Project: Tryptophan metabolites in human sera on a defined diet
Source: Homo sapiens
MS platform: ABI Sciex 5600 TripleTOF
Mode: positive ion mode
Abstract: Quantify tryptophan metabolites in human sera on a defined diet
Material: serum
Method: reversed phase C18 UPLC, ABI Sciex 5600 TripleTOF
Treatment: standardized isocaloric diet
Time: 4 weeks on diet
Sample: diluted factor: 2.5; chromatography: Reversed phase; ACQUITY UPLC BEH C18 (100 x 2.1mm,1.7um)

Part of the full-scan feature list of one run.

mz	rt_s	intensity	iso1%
111.054	474	7.5e1	-
97.969	476	5.4e2	-
61.012	476	1.6e2	-
140.001	476	1.3e2	-
87.949	476	1.2e2	-
137.075	476	1.1e2	-
116.983	476	1.0e2	-
251.154	476	9.1e1	-
188.090	476	8.0e1	-
132.016	476	7.6e1	-
68.998	476	6.8e1	-
111.972	476	6.7e1	-
143.096	476	6.2e1	-
86.103	476	6.1e1	-
81.943	476	5.9e1	-
104.079	476	5.9e1	-
195.933	478	5.7e2	20
236.966	478	3.2e2	-
141.002	478	2.2e2	-
234.118	478	2.1e2	-
128.982	478	2.0e2	-
383.311	478	1.9e2	-
171.015	478	1.6e2	-
253.207	478	1.0e2	-
102.022	478	9.9e1	-
175.133	478	9.9e1	-
405.296	481	5.5e2	34
371.300	481	3.5e2	-
229.167	481	2.7e2	-
241.133	481	1.7e2	-
290.179	481	1.7e2	-
137.109	481	1.7e2	-
211.158	481	1.3e2	-
149.074	481	1.2e2	-
375.247	481	1.0e2	-
103.965	481	1.0e2	-
201.980	481	7.6e1	-
271.296	481	7.3e1	-
195.121	483	5.9e2	-
233.105	483	4.4e2	-
